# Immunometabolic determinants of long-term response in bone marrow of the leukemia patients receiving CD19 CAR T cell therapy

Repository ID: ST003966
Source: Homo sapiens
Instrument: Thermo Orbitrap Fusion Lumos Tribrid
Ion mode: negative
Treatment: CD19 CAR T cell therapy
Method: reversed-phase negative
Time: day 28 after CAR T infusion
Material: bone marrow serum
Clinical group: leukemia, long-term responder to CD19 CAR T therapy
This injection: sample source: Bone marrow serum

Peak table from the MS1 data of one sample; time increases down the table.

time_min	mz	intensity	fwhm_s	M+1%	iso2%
9.21	323.1631	7.4e5	5	-	-
9.21	369.0164	6.2e5	49	-	-
9.21	417.0367	5.1e5	59	-	-
9.21	341.2334	4.6e5	5	-	-
9.21	363.0272	4.5e5	130	-	-
9.21	485.0428	3.7e5	32	-	-
9.21	403.0387	2.8e5	32	-	-
9.22	571.0224	2.8e5	24	-	-
9.23	388.9856	7.3e5	24	-	-
9.23	258.9812	3.3e5	4	-	-
9.23	391.0394	3.3e5	44	-	-
9.23	744.5555	2.9e5	7	-	-
9.23	143.0714	2.5e5	61	-	-
9.23	405.0363	2.5e5	14	-	-
9.24	313.2387	1.1e6	4	-	-
9.24	378.9832	3.0e5	14	-	-
9.24	248.0799	2.7e5	7	-	-
9.24	563.0539	2.2e5	4	-	-
9.24	128.9968	2.2e5	6	-	-
9.24	271.1914	6.9e5	2	-	-
9.25	285.2071	9.0e5	4	-	-
9.25	382.9952	8.0e5	53	-	-
9.25	283.1913	6.1e5	5	-	-
9.25	294.9822	5.2e5	23	-	-
9.26	102.9335	2.9e5	22	-	-
9.27	585.0186	2.8e5	8	-	-
9.27	477.0553	2.5e5	4	-	-
9.28	409.0301	5.0e5	62	-	-
9.28	307.1915	2.9e5	2	-	-
9.28	457.0493	2.2e5	8	-	-
9.29	447.0084	9.8e5	46	-	-
9.29	401.0228	7.0e5	40	-	-
9.31	392.9983	8.8e5	44	-	-
9.31	394.9953	8.3e5	47	-	-
9.31	453.0364	4.3e5	52	-	-
9.31	392.9801	3.6e5	32	-	-
9.31	443.0527	2.7e5	23	-	-
9.32	415.0020	1.0e6	41	-	-
9.32	451.0207	7.6e5	47	-	-
9.32	407.0141	7.4e5	43	-	-
9.32	433.0299	5.5e5	51	-	-
9.32	609.0386	2.7e5	6	-	-
9.32	435.0080	1.1e6	48	-	-
9.32	372.9913	8.8e5	28	-	-
9.32	488.9988	7.8e5	42	-	-
9.32	495.0457	4.8e5	41	-	-
9.32	415.0579	3.2e5	27	-	-
9.32	393.0357	2.9e5	35	-	-
9.32	529.0501	2.5e5	3	-	-
9.33	397.2232	7.7e5	2	-	-
9.33	401.0419	6.4e5	46	-	-
9.33	377.0231	6.0e5	52	-	-
9.33	356.9791	5.0e5	22	-	-
9.33	407.0332	4.8e5	67	-	-
9.33	400.9864	4.5e5	40	-	-
9.33	487.0404	4.2e5	48	-	-
9.33	448.9866	4.1e5	46	-	-
9.33	548.9993	3.9e5	6	-	-
9.33	497.0611	3.5e5	30	-	-
9.33	415.0389	3.3e5	28	-	-
9.34	452.9986	9.4e5	40	-	-
9.34	387.0075	8.4e5	43	-	-
9.34	564.9759	7.9e5	3	-	-
9.34	269.0022	7.8e5	74	-	-
9.34	429.0176	7.7e5	60	-	-
9.34	555.3501	7.6e5	17	-	-
9.34	441.0180	6.9e5	49	-	-
9.34	420.9926	6.3e5	39	-	-
9.34	248.9960	5.9e5	94	-	-
9.34	340.9850	5.9e5	29	-	-
9.34	441.0366	5.4e5	35	-	-
9.34	566.9732	5.2e5	3	-	-
9.34	465.0368	4.9e5	54	-	-
9.34	424.9867	4.6e5	53	-	-
9.34	589.0316	4.6e5	34	-	-
9.34	443.0334	4.3e5	52	-	-
9.34	312.1722	4.3e5	52	-	-
9.34	471.0463	3.4e5	49	-	-
9.34	541.0508	3.3e5	43	-	-
9.35	416.0992	1.1e6	2	-	-
9.35	582.0354	1.0e6	2	-	-
9.35	499.1009	9.1e5	2	-	-
9.35	409.0116	8.7e5	48	-	-
9.35	419.0141	8.5e5	39	-	-
9.35	432.9925	7.7e5	40	-	-
9.35	652.0242	7.6e5	2	52	-
9.35	431.0329	6.9e5	40	-	-
9.35	627.0321	6.7e5	4	-	-
9.35	463.0397	5.8e5	45	-	-
9.35	228.9899	5.3e5	73	-	-
9.35	555.0468	4.6e5	25	-	-
9.35	473.0431	4.3e5	53	-	-
9.35	475.0398	4.0e5	54	-	-
9.35	547.0417	3.6e5	30	-	-
9.35	445.0489	2.9e5	20	-	-
9.36	494.3255	8.1e5	15	-	-
9.36	360.9918	6.7e5	39	-	-
9.36	421.0296	5.7e5	41	-	-
9.36	216.9894	5.7e5	51	-	-
9.36	449.0433	5.1e5	51	-	-
9.36	521.0433	4.6e5	57	-	-
9.36	304.9862	4.3e5	98	-	-
9.36	497.0432	3.5e5	57	-	-
9.36	459.0471	3.4e5	68	-	-
9.36	507.0460	3.1e5	30	-	-
9.37	524.9989	4.9e5	44	-	-
9.37	525.0559	4.4e5	47	-	-
9.37	493.0496	4.4e5	56	-	-
9.37	368.9793	3.4e5	37	-	-
9.37	328.9857	3.0e5	5	-	-
9.38	515.0336	4.8e5	61	-	-
9.38	185.0179	3.2e5	2	-	-
9.39	521.0053	8.0e5	27	-	-
9.39	471.0270	7.0e5	45	-	-
9.39	539.0341	6.0e5	37	-	-
9.39	503.0338	4.9e5	52	-	-
9.39	436.9865	3.6e5	48	-	-
9.39	467.0509	3.5e5	5	-	-
9.40	282.9812	5.7e5	34	-	-
9.40	553.0502	3.7e5	36	-	-
9.40	537.0375	3.6e5	45	-	-
9.40	504.9925	3.5e5	33	-	-
9.40	527.0521	3.3e5	32	-	-
9.40	197.0031	3.0e5	14	-	-
9.40	557.0434	2.7e5	8	-	-
9.41	555.0281	3.8e5	90	-	-
9.41	481.0497	3.4e5	37	-	-
9.42	465.0552	4.9e5	37	-	-
9.42	423.0272	4.6e5	57	-	-
9.42	190.9284	3.4e5	42	-	-
9.43	483.0274	5.7e5	60	-	-
9.43	306.9822	3.2e5	8	-	-
9.43	603.0476	2.8e5	3	-	-
9.46	491.0148	9.0e5	48	-	-
9.46	505.0496	4.1e5	30	-	-
9.46	573.0187	3.5e5	21	-	-
9.46	609.0386	3.1e5	9	-	-
9.46	415.0577	3.0e5	9	-	-
9.46	607.0225	2.6e5	9	-	-
9.47	455.0337	4.8e5	50	-	-
9.47	553.0310	4.1e5	50	-	-
9.47	460.9867	3.2e5	18	-	-
9.47	116.9957	2.2e5	5	-	-
9.48	538.9959	3.6e5	14	-	-
9.48	190.9935	2.9e5	5	-	-
9.48	205.0092	2.8e5	6	-	-
9.48	176.9978	2.6e5	15	-	-
9.50	309.2074	1.0e6	3	-	-
9.50	511.0207	8.1e5	44	-	-
9.50	464.9987	7.8e5	40	-	-
9.50	514.9955	4.3e5	41	-	-
9.50	463.0609	3.6e5	14	-	-
9.50	575.0342	3.2e5	31	-	-
9.50	438.9832	2.8e5	9	-	-
9.50	236.9792	2.8e5	12	-	-
9.50	445.0488	2.6e5	10	-	-
9.50	243.0058	2.4e5	13	-	-
9.51	485.0048	8.8e5	38	-	-
9.51	437.0050	8.8e5	46	-	-
9.51	439.0205	7.4e5	44	-	-
9.51	475.0018	6.0e5	45	-	-
9.51	315.2542	5.4e5	2	-	-
9.51	470.9890	5.0e5	38	-	-
9.51	571.0407	4.3e5	73	-	-
9.51	595.0226	3.9e5	30	-	-
9.51	535.0402	3.8e5	50	-	-
9.51	450.9830	3.8e5	30	-	-
9.51	536.9991	3.2e5	12	-	-
9.52	493.0304	6.5e5	46	-	-
9.52	412.9864	4.3e5	53	-	-
9.52	178.2937	4.0e5	8	-	-
9.53	529.0496	2.4e5	5	-	-
9.54	591.3544	6.2e5	4	48	-
9.54	121.0444	2.3e5	4	-	-
9.55	482.9891	4.7e5	40	-	-
9.55	328.9040	2.8e5	4	-	-
9.55	587.0349	2.6e5	9	-	-
9.55	609.0178	2.4e5	6	-	-
9.56	502.9954	5.2e5	38	-	-
9.56	506.9892	3.5e5	26	-	-
9.56	390.9826	3.3e5	22	-	-
9.56	516.9930	2.8e5	12	-	-
9.57	457.0114	8.2e5	46	-	-
9.57	479.3381	7.5e5	3	-	-
9.57	242.9866	6.3e5	69	-	-
9.57	573.0372	4.2e5	48	-	-
9.57	313.2387	3.8e5	12	-	-
9.57	518.9894	3.0e5	15	-	-
9.57	581.0054	2.6e5	13	-	-
9.59	563.0534	3.6e5	38	-	-
9.60	547.0401	3.0e5	22	-	-
9.60	371.1896	2.9e5	8	-	-
9.60	414.9830	2.6e5	19	-	-
9.61	521.0242	5.8e5	45	-	-
9.61	571.0020	3.2e5	17	-	-
9.61	583.0213	2.8e5	19	-	-
9.62	526.3516	8.4e5	14	-	-
9.62	178.2969	6.7e5	41	-	-
9.62	545.0429	4.2e5	48	-	-
9.62	492.9926	3.6e5	49	-	-
9.62	609.0388	2.9e5	7	-	-
9.62	541.0501	2.8e5	9	-	-
9.63	525.0368	5.0e5	45	-	-
9.63	571.0209	4.1e5	44	-	-
9.63	494.9893	4.0e5	28	-	-
9.63	146.9386	3.0e5	11	-	-
9.63	306.9823	2.6e5	6	-	-
9.64	523.0402	5.1e5	42	-	-
9.64	460.9866	2.8e5	3	-	-
9.64	559.0018	2.8e5	15	-	-
9.65	512.2995	1.2e6	3	-	-
9.65	557.0050	3.3e5	44	-	-
9.65	685.5297	2.5e5	2	-	-
9.65	485.0424	2.5e5	7	-	-
9.66	762.5083	5.6e5	48	-	-
9.66	533.0246	5.4e5	57	-	-
9.66	422.9899	4.1e5	63	-	-
9.66	366.9822	4.0e5	8	-	-
9.66	531.0466	3.9e5	57	-	-
9.66	526.9956	3.7e5	29	-	-
9.66	593.0248	3.2e5	18	-	-
9.66	413.0420	2.8e5	8	-	-
9.66	378.9824	2.5e5	4	-	-
9.67	547.0018	4.4e5	38	-	-
9.67	458.9893	4.2e5	50	-	-
9.68	529.0675	3.4e5	33	-	-
9.68	380.2570	3.1e5	3	-	-
9.68	462.9830	2.9e5	6	-	-
9.69	662.3323	6.4e5	3	-	-
9.69	551.0150	4.1e5	63	-	-
9.69	872.5635	2.9e5	5	-	-
9.69	265.0100	2.6e5	8	-	-
9.69	528.9925	2.5e5	5	-	-
9.69	579.0082	2.5e5	8	-	-
9.70	567.0079	4.5e5	40	-	-
9.70	742.5393	3.0e5	13	-	-
9.70	565.0305	2.4e5	2	-	-
9.71	270.9813	2.7e5	5	-	-
9.72	638.3319	5.2e5	3	-	-
9.72	535.0019	4.9e5	35	-	-
9.72	178.2938	4.8e5	6	-	-
9.72	347.1628	3.7e5	5	-	-
9.72	557.0434	2.5e5	8	-	-
9.72	402.9833	2.4e5	6	-	-
9.72	460.9863	2.4e5	5	-	-
9.73	528.2638	8.3e5	14	42	-
9.73	573.0181	3.2e5	47	-	-
9.73	129.9363	3.0e5	49	-	-
9.73	328.9039	2.4e5	10	-	-
9.74	581.0443	4.9e5	51	-	-
9.75	763.5119	2.6e5	8	-	-
9.75	555.0467	2.6e5	4	-	-
9.76	285.2070	3.4e5	2	-	-
9.77	241.1810	1.2e6	2	-	-
9.77	176.9978	2.8e5	7	-	-
9.77	518.9894	2.5e5	9	-	-
9.78	283.0797	9.2e5	3	-	-
9.79	580.2872	4.7e5	3	-	-
9.79	584.2306	3.6e5	2	-	-
9.79	282.9812	2.5e5	9	-	-
9.80	121.0444	2.3e5	14	-	-
9.81	773.5820	4.7e5	68	-	-
9.81	503.2974	3.9e5	4	-	-
9.81	564.3294	3.5e5	29	-	-
9.82	575.0533	4.0e5	52	-	-
9.82	599.0349	3.3e5	56	-	-
9.82	479.3380	3.3e5	3	-	-
9.82	245.0034	2.4e5	9	-	-
9.83	474.9635	3.9e5	4	-	-
9.83	615.0470	2.9e5	3	-	-
9.83	340.9851	2.7e5	4	-	-
9.84	478.2937	5.3e5	3	-	-
9.84	178.2994	4.4e5	5	-	-
9.84	295.2280	4.0e5	3	-	-
9.85	603.2031	1.1e6	3	-	-
9.85	602.2048	8.0e5	2	-	-
9.85	303.2331	7.8e5	2	-	-
9.85	609.0382	3.0e5	11	-	-
9.85	481.0498	2.2e5	7	-	-
9.86	856.6047	1.1e6	81	-	-
9.86	719.5352	5.4e5	69	-	-
9.86	383.2802	4.8e5	6	-	-
9.86	496.3049	3.6e5	2	-	-
9.86	605.0256	2.6e5	5	-	-
9.86	541.0503	2.5e5	11	-	-
9.86	497.0610	2.4e5	10	-	-
9.87	825.5487	5.9e5	84	-	-
9.87	833.6072	4.0e5	66	-	-
9.87	775.5962	3.3e5	31	-	-
9.87	536.9991	2.7e5	7	-	-
9.87	627.0285	2.6e5	8	-	-
9.88	576.2037	1.3e6	2	-	-
9.88	579.2026	8.2e5	3	-	-
9.88	578.2042	7.3e5	2	-	-
9.88	279.2328	6.3e5	2	-	-
9.88	552.3673	6.1e5	13	-	-
9.88	246.9814	2.5e5	22	-	-
9.89	173.9262	2.9e5	2	-	-
9.90	481.3536	9.6e5	7	32	-
9.90	577.0498	2.6e5	4	-	-
9.91	857.6095	4.5e5	74	-	-
9.91	327.2542	3.5e5	4	-	-
9.92	748.5694	1.3e6	71	31	-
9.92	337.2386	3.4e5	9	-	-
9.92	277.0096	2.5e5	5	-	-
9.93	898.4905	2.6e5	14	-	-
9.93	880.6070	2.5e5	7	-	-
9.93	816.5756	2.5e5	4	-	-
9.93	720.5385	2.4e5	5	-	-
9.93	343.1400	2.1e5	2	-	-
9.94	771.5716	2.8e5	29	-	-
9.94	872.5629	2.7e5	14	-	-
9.94	328.9039	2.4e5	6	-	-
9.94	421.0293	2.1e5	5	-	-
9.95	824.5455	1.2e6	100	-	-
9.95	766.5395	1.1e6	80	-	-
9.95	687.5448	5.7e5	47	-	-
9.95	372.1428	4.5e5	49	-	-
9.95	685.5294	3.7e5	32	-	-
9.95	575.0342	2.6e5	7	-	-
9.95	229.0094	2.4e5	13	-	-
9.95	329.9018	2.4e5	4	-	-
9.95	342.9828	2.4e5	8	-	-
9.95	775.5329	2.3e5	4	-	-
9.95	553.0496	2.1e5	6	-	-
9.96	855.6596	4.3e5	66	-	-
9.96	270.9812	2.8e5	22	-	-
9.96	763.5115	2.5e5	5	-	-
9.96	218.9884	2.4e5	6	-	-
9.96	895.5511	2.3e5	6	-	-
9.96	194.9882	2.3e5	7	-	-
9.96	898.5789	2.2e5	11	-	-
9.98	313.2387	9.9e5	4	-	-
9.99	606.3032	1.1e6	5	29	-
9.99	419.3019	8.6e5	2	-	-
9.99	528.2865	7.1e5	5	-	-
9.99	687.2457	6.4e5	5	-	-
9.99	610.2460	6.1e5	5	-	-
9.99	686.2464	5.3e5	5	-	-
9.99	526.9959	3.0e5	14	-	-
9.99	253.2173	2.9e5	3	-	-
9.99	609.0182	2.6e5	8	-	-
9.99	548.9986	2.5e5	4	-	-
9.99	599.0147	2.4e5	6	-	-
9.99	116.9209	2.4e5	14	-	-
9.99	587.0349	2.2e5	6	-	-
10.00	589.0314	3.5e5	40	-	-
10.00	860.4754	3.1e5	5	-	-
10.00	197.0031	2.4e5	4	-	-
10.00	538.9956	2.1e5	8	-	-
10.01	597.0556	4.0e5	37	-	-
10.01	591.0277	3.4e5	19	-	-
10.01	607.0219	3.2e5	16	-	-
10.01	529.0673	2.6e5	3	-	-
10.01	788.5443	2.3e5	5	-	-
10.01	661.0312	2.3e5	7	-	-
10.01	455.0339	2.2e5	3	-	-
10.01	154.9926	2.0e5	3	-	-
10.03	349.2384	3.1e5	8	-	-
10.04	282.9811	2.4e5	5	-	-
10.04	764.5224	2.3e5	3	-	-
10.04	121.0444	2.2e5	8	-	-
10.05	744.5551	5.7e5	67	-	-
10.05	680.3188	5.0e5	3	-	-
10.05	767.5431	4.8e5	77	-	-
10.05	770.5709	4.5e5	60	-	-
10.05	876.5758	3.4e5	56	-	-
10.06	481.3537	5.5e5	3	-	-
10.06	483.3693	4.8e5	3	-	-
10.06	251.0958	3.4e5	9	-	-
10.07	325.2386	4.4e5	8	-	-
10.07	975.4911	3.0e5	21	-	-
10.07	625.0503	2.9e5	5	-	-
10.07	553.0309	2.5e5	6	-	-
10.08	774.5299	5.4e5	67	43	-
10.08	515.0893	4.7e5	12	-	-
10.08	742.5393	4.4e5	57	-	-
10.08	816.5318	3.3e5	34	-	-
10.08	436.9865	2.8e5	14	-	-
10.08	829.6446	2.5e5	5	-	-
10.10	516.0879	5.3e5	12	-	-
10.10	838.5973	2.6e5	6	-	-
10.10	101.9337	2.5e5	15	-	-
10.10	423.0271	2.1e5	6	-	-
10.11	435.1462	1.1e6	12	21	-
10.11	554.3021	3.6e5	2	-	-
10.11	632.3188	3.5e5	4	-	-
10.11	816.5756	2.9e5	6	-	-
10.11	342.9829	2.8e5	11	-	-
10.12	178.2957	6.0e5	32	-	-
10.12	285.1260	5.3e5	12	-	-
10.13	319.2645	6.7e5	2	-	-
10.13	192.9894	2.9e5	12	-	-
10.14	363.2542	6.2e5	4	-	-
10.14	1107.6637	2.7e5	3	-	-
10.14	307.0188	2.3e5	6	-	-
10.15	1131.6633	1.3e6	3	69	-
10.15	660.2618	1.2e6	4	41	-
10.15	910.4912	1.2e6	4	50	-
10.15	737.2616	1.2e6	4	57	-
